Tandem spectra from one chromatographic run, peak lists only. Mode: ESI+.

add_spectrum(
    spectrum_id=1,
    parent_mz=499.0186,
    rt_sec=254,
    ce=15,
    Mz=[444.163,441.124,430.121,368.121,274.082,242.986,226.075,224.079,189.041,179.014,171.858,146.997,122.015,114.015,95.107,88.049,74.962,69.936],
    abundance=[32,24,23,20,45,81,24,52,100,31,20,25,35,37,33,38,36,22]
)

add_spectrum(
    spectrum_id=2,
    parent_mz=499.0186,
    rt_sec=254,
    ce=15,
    Mz=[454.222,444.185,439.139,379.936,354.291,338.936,333.322,327.762,306.672,296.298,293.142,225.075,195.012,190.045,189.042,130.132,105.133,102.086],
    abundance=[38,41,42,43,92,32,49,80,50,29,43,46,100,26,100,25,51,63]
)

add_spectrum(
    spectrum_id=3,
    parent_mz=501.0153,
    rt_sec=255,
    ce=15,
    Mz=[485.743,393.848,372.142,356.772,336.683,318.244,284.145,279.260,232.082,224.079,189.040,182.197,165.815,149.134,143.112,140.024,97.093,87.021],
    abundance=[24,31,25,22,45,22,41,50,25,30,23,27,27,49,100,67,27,54]
)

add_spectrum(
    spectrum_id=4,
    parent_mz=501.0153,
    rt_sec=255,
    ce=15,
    Mz=[462.560,446.195,444.182,427.168,362.416,357.846,348.716,336.722,316.334,315.201,291.725,267.212,219.131,207.054,201.977,189.043,156.056,89.967],
    abundance=[32,34,100,46,82,51,73,53,31,27,31,37,57,40,58,49,33,36]
)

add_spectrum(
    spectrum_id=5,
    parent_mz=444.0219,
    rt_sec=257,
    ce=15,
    Mz=[388.163,388.150,387.168,380.992,348.823,330.751,273.977,271.751,249.140,228.891,226.839,222.134,207.888,186.930,174.008,172.166,165.075,137.062],
    abundance=[15,100,61,25,14,28,16,22,14,14,17,46,15,22,23,17,15,18]
)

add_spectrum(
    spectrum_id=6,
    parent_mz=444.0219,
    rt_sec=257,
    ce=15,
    Mz=[437.196,388.176,388.152,388.142,387.164,385.176,363.953,358.152,249.143,231.002,222.133,221.147,204.170,187.041,165.076,123.003,95.079,92.050],
    abundance=[14,14,100,13,34,12,9,11,10,10,17,16,13,11,10,8,13,11]
)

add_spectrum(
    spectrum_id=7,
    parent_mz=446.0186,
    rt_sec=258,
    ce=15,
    Mz=[427.081,416.777,389.152,388.155,388.146,387.164,336.698,321.136,267.153,249.140,243.814,222.131,215.087,199.818,168.892,165.081,143.046,75.007],
    abundance=[19,14,48,69,83,100,15,23,15,17,15,26,20,15,17,23,14,30]
)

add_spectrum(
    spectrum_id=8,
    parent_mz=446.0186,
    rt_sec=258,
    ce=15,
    Mz=[434.678,389.151,388.166,388.149,387.164,358.146,286.112,271.921,268.042,252.194,249.142,243.004,222.134,207.050,194.102,189.139,166.108,97.096],
    abundance=[31,24,20,100,94,19,21,19,17,15,16,19,25,23,24,43,19,16]
)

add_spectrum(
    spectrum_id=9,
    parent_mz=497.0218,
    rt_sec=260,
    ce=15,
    Mz=[460.513,455.775,440.182,432.369,428.849,424.084,395.435,392.949,378.978,377.254,347.264,327.978,326.267,318.995,255.304,244.858,179.032,135.176],
    abundance=[30,67,42,60,49,66,49,77,32,65,45,42,51,62,28,58,25,100]
)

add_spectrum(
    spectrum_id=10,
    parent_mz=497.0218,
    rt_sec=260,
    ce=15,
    Mz=[487.377,474.911,474.127,450.985,445.913,441.186,437.231,367.198,305.162,305.001,302.864,281.176,252.758,230.249,147.000,122.961,75.102,53.083],
    abundance=[27,69,44,21,24,24,89,58,24,22,34,100,34,27,25,24,16,90]
)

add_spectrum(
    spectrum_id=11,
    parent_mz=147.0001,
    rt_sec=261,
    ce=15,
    Mz=[128.829,80.053,73.981,62.048],
    abundance=[65,66,83,100]
)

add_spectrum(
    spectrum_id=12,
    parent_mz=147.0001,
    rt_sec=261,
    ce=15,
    Mz=[134.181,120.868,114.082,95.023,53.590],
    abundance=[31,80,100,31,49]
)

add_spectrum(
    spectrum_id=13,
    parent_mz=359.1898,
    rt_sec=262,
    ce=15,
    Mz=[351.436,346.670,344.921,337.372,312.235,304.099,282.114,275.782,236.112,236.106,224.074,218.972,192.163,189.043,151.066,148.935,138.084,83.080],
    abundance=[62,38,44,33,29,45,37,29,100,35,39,36,38,40,40,37,37,43]
)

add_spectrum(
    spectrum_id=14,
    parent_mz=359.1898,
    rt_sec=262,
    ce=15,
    Mz=[359.189,317.261,300.121,240.214,236.109,217.142,212.101,208.116,187.026,171.140,170.084,169.076,151.066,149.084,138.050,136.108,125.097,95.079],
    abundance=[50,40,100,66,91,30,32,58,38,71,32,52,80,45,29,35,32,34]
)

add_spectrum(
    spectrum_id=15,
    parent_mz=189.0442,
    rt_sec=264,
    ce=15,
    Mz=[184.204,182.977,175.030,148.003,147.003,145.997,135.170,133.141,133.008,126.042,119.007,116.995,108.115,78.981,77.999,72.100],
    abundance=[20,50,13,17,34,51,100,12,42,22,11,20,67,12,17,36]
)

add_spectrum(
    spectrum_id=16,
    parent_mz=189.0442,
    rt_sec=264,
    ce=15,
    Mz=[189.046,173.835,157.089,149.002,146.997,121.020,109.056,69.030,52.917],
    abundance=[20,63,100,31,27,26,17,64,14]
)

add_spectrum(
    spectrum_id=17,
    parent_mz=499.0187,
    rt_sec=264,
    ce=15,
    Mz=[444.189,438.798,429.807,411.170,408.760,386.179,375.810,372.357,343.950,325.716,325.065,303.153,302.061,267.784,264.161,132.071,108.036,69.028],
    abundance=[49,58,34,34,41,40,36,48,49,100,30,68,43,98,87,30,46,58]
)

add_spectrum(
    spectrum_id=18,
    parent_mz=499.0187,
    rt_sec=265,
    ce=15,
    Mz=[490.245,467.381,452.165,387.879,384.216,382.003,332.286,311.891,242.064,225.080,224.079,212.886,202.882,175.957,175.080,168.112,164.082,125.155],
    abundance=[35,18,100,20,18,44,91,68,79,31,20,15,22,29,31,24,14,17]
)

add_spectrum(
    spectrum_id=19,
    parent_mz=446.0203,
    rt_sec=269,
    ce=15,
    Mz=[438.670,416.901,402.183,388.178,388.156,388.147,387.165,305.986,282.331,264.137,246.838,222.131,218.961,216.947,144.840,126.158,112.068,97.094],
    abundance=[68,31,20,26,100,73,100,26,20,23,20,79,49,34,25,25,46,19]
)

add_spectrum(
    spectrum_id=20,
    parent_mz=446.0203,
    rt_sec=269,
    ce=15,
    Mz=[427.182,423.427,389.154,389.148,388.167,388.147,387.166,387.156,371.999,351.209,324.953,274.025,256.146,249.140,222.131,154.111,109.094,83.112],
    abundance=[19,11,13,22,40,100,58,29,17,14,17,32,14,20,37,9,15,28]
)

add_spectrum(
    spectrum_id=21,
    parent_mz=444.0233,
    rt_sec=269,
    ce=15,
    Mz=[408.847,389.148,388.149,387.169,387.160,386.155,372.431,320.214,279.103,276.809,250.144,219.094,217.799,197.233,194.159,189.045,165.078,141.998],
    abundance=[22,33,100,68,37,20,24,20,25,32,20,19,27,17,23,27,18,17]
)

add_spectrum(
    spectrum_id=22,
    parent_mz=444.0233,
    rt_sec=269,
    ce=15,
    Mz=[407.746,395.274,388.150,387.166,386.135,377.135,356.365,349.696,268.137,223.012,222.141,222.133,219.098,212.151,189.039,165.078,123.037,112.069],
    abundance=[15,21,100,91,12,19,13,15,18,16,25,60,12,18,13,18,23,19]
)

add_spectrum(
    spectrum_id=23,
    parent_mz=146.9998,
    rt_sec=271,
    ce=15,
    Mz=[143.971,131.159,126.005,122.831,121.847,112.941,92.053,74.091,69.954,68.978,60.011],
    abundance=[100,22,53,65,62,33,60,59,41,85,30]
)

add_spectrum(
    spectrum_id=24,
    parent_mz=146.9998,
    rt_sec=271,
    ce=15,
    Mz=[128.939,114.086,95.450],
    abundance=[98,96,100]
)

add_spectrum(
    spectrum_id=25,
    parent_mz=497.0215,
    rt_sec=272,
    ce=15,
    Mz=[477.193,472.555,456.400,448.201,437.171,390.941,380.850,372.389,329.905,275.162,251.760,223.172,189.046,183.889,121.024,119.993,115.021,113.030],
    abundance=[43,43,60,49,51,100,53,78,99,42,39,45,39,43,42,43,39,78]
)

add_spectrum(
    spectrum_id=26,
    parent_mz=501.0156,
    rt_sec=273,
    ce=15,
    Mz=[479.978,452.947,450.168,446.454,446.172,444.183,416.785,406.198,402.174,339.652,307.909,288.142,225.075,189.046,189.038,171.136,158.000,95.000],
    abundance=[51,20,21,49,16,100,16,33,17,31,48,16,15,34,17,22,16,29]
)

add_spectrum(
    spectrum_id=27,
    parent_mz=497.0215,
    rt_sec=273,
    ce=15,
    Mz=[440.192,438.185,436.891,410.253,364.087,328.214,311.662,226.073,197.858,189.046,189.033],
    abundance=[18,32,13,19,20,72,32,100,54,24,12]
)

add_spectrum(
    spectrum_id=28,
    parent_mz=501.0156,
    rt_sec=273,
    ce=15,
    Mz=[472.693,445.179,444.184,444.170,314.335,301.785,290.119,207.059,200.938,194.790,189.044,159.094,153.856,146.838],
    abundance=[16,51,59,32,20,32,19,16,15,22,15,20,17,100]
)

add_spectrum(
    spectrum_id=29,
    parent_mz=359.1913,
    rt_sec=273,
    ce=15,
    Mz=[359.189,357.160,344.167,333.104,329.792,300.118,282.108,277.200,271.091,264.713,245.270,239.121,236.244,236.099,210.893,178.106,176.189,123.073],
    abundance=[36,45,28,37,38,41,26,100,25,28,29,27,49,32,35,27,32,37]
)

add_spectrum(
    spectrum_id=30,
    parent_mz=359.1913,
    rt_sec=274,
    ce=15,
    Mz=[349.116,339.713,321.115,307.924,303.104,301.908,300.114,271.085,254.119,240.044,239.124,236.108,189.041,151.069,149.005,125.100,122.164,91.048],
    abundance=[29,29,41,36,60,32,29,29,100,29,54,96,32,92,30,83,51,28]
)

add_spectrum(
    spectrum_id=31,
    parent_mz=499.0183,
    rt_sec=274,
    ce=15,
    Mz=[436.419,411.063,394.723,379.273,377.885,376.983,353.871,342.676,342.024,338.918,308.817,293.817,230.101,227.073,189.044,174.223,170.841,135.061],
    abundance=[100,46,29,30,27,45,36,34,28,29,31,50,45,35,54,42,36,29]
)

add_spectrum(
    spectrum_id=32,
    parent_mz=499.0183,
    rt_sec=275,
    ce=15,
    Mz=[476.110,445.221,442.174,430.882,424.058,344.401,332.253,277.141,226.084,224.083,209.143,209.052,207.055,191.080,189.045,178.118,78.110,61.071],
    abundance=[64,43,32,43,28,43,31,36,23,22,52,26,25,22,100,23,64,21]
)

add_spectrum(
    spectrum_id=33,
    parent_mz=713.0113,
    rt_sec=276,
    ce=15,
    Mz=[395.015,342.016,340.021,338.025,336.025,287.024,285.027,280.328,276.207,249.053,232.025,224.082,194.055,183.020,181.023,179.028,177.030,105.080],
    abundance=[6,26,79,52,8,21,49,6,10,6,6,7,8,7,40,100,77,6]
)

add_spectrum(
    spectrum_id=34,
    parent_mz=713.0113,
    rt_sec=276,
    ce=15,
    Mz=[693.779,444.023,393.019,342.020,340.021,339.022,338.025,336.029,287.023,285.025,283.032,196.053,183.021,181.986,181.025,179.028,177.030,88.057],
    abundance=[10,13,20,45,100,23,89,25,42,80,25,10,11,14,52,94,92,10]
)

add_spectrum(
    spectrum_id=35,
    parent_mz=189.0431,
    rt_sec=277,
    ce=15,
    Mz=[189.040,184.040,177.095,170.790,168.968,167.857,158.084,147.929,146.999,135.080,134.015,105.011,103.010,99.026,69.027,55.997],
    abundance=[30,21,32,38,34,79,38,22,100,77,32,40,21,59,18,35]
)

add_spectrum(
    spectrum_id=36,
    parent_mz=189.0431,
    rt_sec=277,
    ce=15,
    Mz=[165.009,156.057,147.045,147.000,134.006,89.951,76.999,71.041],
    abundance=[40,25,12,100,16,20,18,29]
)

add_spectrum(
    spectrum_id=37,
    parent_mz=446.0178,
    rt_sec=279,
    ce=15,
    Mz=[389.146,388.149,387.172,387.166,383.267,365.754,350.960,281.234,250.144,249.141,222.132,189.042,164.097,163.092,153.906,137.085,108.075,108.048],
    abundance=[15,100,19,39,16,14,11,26,11,12,41,15,11,13,13,12,11,16]
)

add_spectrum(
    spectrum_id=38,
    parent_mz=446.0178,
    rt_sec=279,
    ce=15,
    Mz=[441.098,436.703,416.189,390.156,389.150,388.171,388.162,388.149,387.164,372.121,333.879,310.145,268.135,222.133,165.081,146.836,136.101,78.981],
    abundance=[12,14,15,32,45,23,40,100,84,11,11,12,15,72,27,14,11,11]
)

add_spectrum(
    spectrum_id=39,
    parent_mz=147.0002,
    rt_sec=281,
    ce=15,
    Mz=[140.852,138.050,132.095,130.898,106.142,96.929,96.104,81.047,68.964,52.979],
    abundance=[17,49,78,53,100,20,26,49,30,61]
)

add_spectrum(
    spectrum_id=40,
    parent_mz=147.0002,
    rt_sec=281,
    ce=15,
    Mz=[135.694,78.250,73.301],
    abundance=[100,94,53]
)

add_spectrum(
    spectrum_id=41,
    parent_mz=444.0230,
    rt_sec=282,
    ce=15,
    Mz=[398.782,397.037,389.148,388.167,388.151,387.161,366.392,342.979,286.051,276.333,249.144,231.049,222.133,222.128,190.049,164.099,117.131,93.066],
    abundance=[25,35,20,73,100,67,31,43,25,29,31,20,44,26,42,23,40,24]
)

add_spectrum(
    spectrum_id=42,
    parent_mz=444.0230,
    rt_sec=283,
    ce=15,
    Mz=[422.722,389.147,388.170,388.148,387.165,387.135,386.151,380.771,249.143,246.023,222.136,194.144,189.086,165.125,165.079,152.096,136.106,130.958],
    abundance=[17,7,23,100,56,8,12,13,8,7,8,10,10,7,19,12,9,7]
)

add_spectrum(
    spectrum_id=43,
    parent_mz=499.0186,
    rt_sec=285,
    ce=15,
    Mz=[486.923,384.752,374.302,365.202,361.910,327.071,327.025,307.770,304.714,290.234,281.135,265.882,228.928,203.942,196.083,166.842,127.024,122.949],
    abundance=[48,27,25,35,26,39,100,26,36,28,34,32,48,42,84,40,41,33]
)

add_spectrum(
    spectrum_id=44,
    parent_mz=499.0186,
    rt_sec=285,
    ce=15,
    Mz=[485.027,474.275,412.842,399.043,391.226,365.358,344.973,336.674,320.742,249.002,240.773,237.061,226.074,224.079,203.105,190.037,189.040,177.951],
    abundance=[36,75,60,100,36,40,34,48,52,61,34,46,50,52,50,50,44,62]
)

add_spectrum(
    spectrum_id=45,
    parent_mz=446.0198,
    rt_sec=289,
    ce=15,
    Mz=[442.225,413.389,389.152,388.150,387.164,381.698,361.065,311.891,300.075,276.073,254.275,250.147,222.132,211.137,164.095,137.097,136.101,131.956],
    abundance=[17,17,33,100,95,13,15,29,26,21,13,17,72,15,15,13,27,30]
)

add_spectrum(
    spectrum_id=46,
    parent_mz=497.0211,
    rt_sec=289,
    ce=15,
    Mz=[493.421,483.541,483.223,474.472,443.310,440.182,431.209,407.893,379.085,338.776,336.033,302.168,293.868,198.900,191.077,152.060,115.948,77.027],
    abundance=[46,20,27,36,66,100,35,70,31,19,72,22,65,52,22,25,26,19]
)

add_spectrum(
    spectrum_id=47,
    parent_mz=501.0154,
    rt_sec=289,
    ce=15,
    Mz=[471.448,402.174,360.824,351.083,327.208,313.787,308.861,306.163,280.132,267.891,230.915,225.085,224.076,220.137,189.041,178.120,151.110,69.917],
    abundance=[55,49,31,61,79,56,100,30,69,56,89,90,49,38,54,38,63,61]
)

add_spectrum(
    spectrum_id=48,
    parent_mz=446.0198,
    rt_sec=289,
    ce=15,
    Mz=[399.139,390.149,389.164,389.153,388.153,388.143,387.163,354.084,250.120,249.139,225.144,224.080,222.136,222.131,176.097,109.094,91.049,85.935],
    abundance=[7,7,12,23,100,18,92,11,6,7,8,22,10,10,7,9,9,10]
)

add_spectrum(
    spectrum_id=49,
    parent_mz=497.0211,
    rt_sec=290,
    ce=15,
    Mz=[452.793,442.188,441.193,389.672,379.040,340.353,339.019,333.138,303.155,293.115,277.221,265.832,189.043,177.030,167.079],
    abundance=[55,52,25,38,43,42,62,28,49,57,62,25,25,37,100]
)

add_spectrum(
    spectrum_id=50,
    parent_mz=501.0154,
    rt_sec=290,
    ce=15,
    Mz=[466.567,444.175,442.172,441.191,380.374,373.150,336.136,326.080,300.158,219.137,147.002,139.163,128.111,117.918,80.941],
    abundance=[31,100,18,23,24,29,31,74,29,53,22,41,24,22,42]
)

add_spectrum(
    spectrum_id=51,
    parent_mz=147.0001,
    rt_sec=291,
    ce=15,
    Mz=[147.001,145.072,140.912,106.060,79.901,56.058],
    abundance=[100,38,38,66,74,44]
)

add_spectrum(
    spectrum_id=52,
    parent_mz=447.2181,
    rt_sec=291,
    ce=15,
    Mz=[447.221,418.304,411.355,399.484,390.143,389.154,388.150,387.164,351.743,267.148,260.089,223.135,222.133,221.151,216.064,184.070,146.087,97.096],
    abundance=[10,13,11,26,19,42,100,18,14,13,15,15,52,13,23,10,10,13]
)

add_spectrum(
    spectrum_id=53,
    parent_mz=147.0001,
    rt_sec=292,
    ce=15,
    Mz=[119.619,87.032,65.551,53.641],
    abundance=[100,18,26,28]
)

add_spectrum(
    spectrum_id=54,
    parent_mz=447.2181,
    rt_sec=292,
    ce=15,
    Mz=[447.218,434.666,430.700,390.154,389.154,389.146,388.166,388.150,300.915,296.742,242.068,224.076,222.131,194.106,189.043,165.078,164.095,119.078],
    abundance=[47,21,26,34,29,14,54,100,13,14,26,15,57,25,17,21,15,16]
)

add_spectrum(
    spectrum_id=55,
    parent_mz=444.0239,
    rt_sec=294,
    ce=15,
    Mz=[389.149,388.151,387.165,336.359,313.315,290.943,270.189,268.138,249.139,247.122,238.128,223.132,222.130,215.243,209.930,199.145,165.081,112.067],
    abundance=[40,100,76,43,20,22,22,25,25,13,19,16,61,14,17,29,21,25]
)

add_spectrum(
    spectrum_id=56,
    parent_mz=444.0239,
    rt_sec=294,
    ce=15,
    Mz=[389.157,389.141,388.170,388.149,387.166,385.149,327.112,294.082,293.126,249.142,224.083,222.131,221.147,207.053,189.043,167.081,165.078,124.066],
    abundance=[13,11,15,71,100,22,17,13,15,17,10,52,16,15,14,12,26,10]
)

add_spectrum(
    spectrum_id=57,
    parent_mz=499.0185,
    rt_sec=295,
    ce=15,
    Mz=[470.330,442.652,426.312,405.162,383.113,381.302,368.197,331.023,314.278,307.244,259.209,226.790,226.776,225.026,214.763,207.213,161.943,132.863],
    abundance=[53,47,43,40,28,36,55,63,42,31,100,42,36,42,38,47,39,36]
)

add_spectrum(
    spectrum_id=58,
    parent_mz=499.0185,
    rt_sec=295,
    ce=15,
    Mz=[434.381,398.350,392.689,391.149,359.724,347.742,345.124,331.175,325.002,314.378,312.130,306.146,274.093,268.017,251.203,241.054,207.056,164.175],
    abundance=[61,43,31,29,33,47,39,73,100,34,55,39,43,57,98,58,72,54]
)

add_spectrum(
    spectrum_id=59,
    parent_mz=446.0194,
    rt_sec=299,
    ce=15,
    Mz=[407.465,403.169,390.161,389.937,389.150,388.149,387.164,344.361,313.883,306.884,224.125,222.131,212.127,212.079,164.095,138.084,125.066,100.068],
    abundance=[15,14,15,14,38,100,85,13,18,30,12,41,21,13,14,20,24,14]
)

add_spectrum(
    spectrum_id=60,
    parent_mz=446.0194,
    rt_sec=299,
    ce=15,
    Mz=[389.148,388.162,388.151,388.142,387.164,386.127,377.349,370.159,300.296,222.132,185.212,182.102,177.101,151.978,143.104,137.059,110.086,109.094],
    abundance=[47,26,100,43,63,37,26,40,28,20,17,19,18,17,30,50,17,19]
)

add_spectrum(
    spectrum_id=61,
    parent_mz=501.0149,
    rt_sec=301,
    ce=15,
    Mz=[485.446,465.871,444.182,444.168,405.720,400.727,395.871,296.280,267.756,266.863,254.883,239.218,220.800,207.222,196.828,191.039,189.045,121.005],
    abundance=[38,34,47,33,47,49,51,49,30,32,66,35,56,33,35,40,100,40]
)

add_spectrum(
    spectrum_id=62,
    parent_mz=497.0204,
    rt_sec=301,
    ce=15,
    Mz=[495.257,475.363,426.073,403.709,402.266,374.769,368.659,354.431,345.120,294.724,293.133,285.210,276.084,265.062,263.142,224.077,189.934,189.043],
    abundance=[40,57,40,54,24,32,35,77,32,24,45,37,30,29,59,100,33,31]
)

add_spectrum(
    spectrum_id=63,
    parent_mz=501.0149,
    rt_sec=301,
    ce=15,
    Mz=[486.699,446.172,445.100,444.182,443.184,442.187,430.124,417.853,393.848,378.653,360.185,337.011,324.888,258.059,218.192,189.039,171.134,69.029],
    abundance=[24,51,53,100,52,45,44,55,47,44,31,40,21,53,27,52,32,59]
)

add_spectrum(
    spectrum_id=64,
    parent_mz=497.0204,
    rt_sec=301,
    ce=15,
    Mz=[441.198,423.348,395.159,389.758,331.736,306.707,198.075,189.046],
    abundance=[19,100,25,47,39,26,36,40]
)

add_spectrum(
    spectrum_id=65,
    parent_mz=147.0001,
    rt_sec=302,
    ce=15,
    Mz=[139.158,137.100,123.931,100.904,98.017,89.113,63.075],
    abundance=[44,66,100,16,21,33,34]
)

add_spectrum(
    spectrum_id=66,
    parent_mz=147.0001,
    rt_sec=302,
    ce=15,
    Mz=[68.517,54.980],
    abundance=[53,100]
)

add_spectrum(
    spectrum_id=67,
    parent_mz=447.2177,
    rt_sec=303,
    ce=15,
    Mz=[410.923,405.107,390.141,390.129,389.153,389.143,388.150,386.967,360.876,349.989,315.789,289.054,287.237,268.138,222.132,189.043,152.159,109.093],
    abundance=[15,15,16,19,46,34,100,13,37,18,14,16,13,17,46,31,14,16]
)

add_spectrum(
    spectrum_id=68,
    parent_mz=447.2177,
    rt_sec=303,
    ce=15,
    Mz=[447.212,424.723,389.143,388.170,388.148,387.170,340.916,312.100,293.857,268.138,222.130,189.042,176.134,165.079,137.089,137.085,109.019,101.879],
    abundance=[10,12,9,21,100,8,8,9,7,7,50,18,14,11,8,8,9,7]
)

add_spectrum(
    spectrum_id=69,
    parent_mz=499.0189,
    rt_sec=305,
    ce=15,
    Mz=[493.008,477.431,445.517,406.095,397.994,377.278,372.767,361.768,350.943,338.270,322.110,265.923,246.086,244.268,207.055,189.047,185.064,137.035],
    abundance=[80,100,43,63,36,59,36,86,34,71,67,64,41,40,32,62,73,38]
)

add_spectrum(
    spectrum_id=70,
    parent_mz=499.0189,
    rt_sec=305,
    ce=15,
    Mz=[482.571,473.359,461.329,444.172,443.390,373.091,364.166,344.746,307.178,282.165,263.121,256.748,240.072,231.264,207.050,184.117,177.051,153.080],
    abundance=[100,32,16,18,36,46,20,19,30,59,21,35,15,22,15,20,16,15]
)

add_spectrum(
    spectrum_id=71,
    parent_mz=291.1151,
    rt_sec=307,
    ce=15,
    Mz=[283.119,192.209,187.026,165.066,147.000,125.101,125.096,119.078,108.081,107.972],
    abundance=[20,15,16,13,49,33,100,18,42,30]
)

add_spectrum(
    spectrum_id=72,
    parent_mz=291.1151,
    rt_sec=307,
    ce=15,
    Mz=[291.117,263.073,232.082,204.106,192.121,189.045,187.029,187.024,178.074,175.013,171.099,150.115,147.002,125.098,110.075,98.088,83.004,57.053],
    abundance=[5,15,5,8,21,12,16,12,6,6,17,5,8,100,14,7,6,13]
)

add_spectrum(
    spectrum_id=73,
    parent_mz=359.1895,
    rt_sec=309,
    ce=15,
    Mz=[359.187,352.069,341.318,300.129,300.121,282.105,254.119,237.113,236.113,235.037,208.118,193.118,192.128,190.162,182.987,162.208,146.997,125.099],
    abundance=[48,46,39,89,88,100,97,71,63,49,56,40,56,53,48,59,83,80]
)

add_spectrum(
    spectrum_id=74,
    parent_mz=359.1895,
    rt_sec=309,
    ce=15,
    Mz=[322.838,303.801,301.948,301.130,301.121,300.113,282.114,275.067,258.985,254.118,236.112,223.131,215.009,193.118,171.131,152.164,151.064,140.936],
    abundance=[38,34,33,46,32,32,34,50,35,43,38,32,60,36,100,60,43,36]
)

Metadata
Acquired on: Waters SYNAPT G2-S
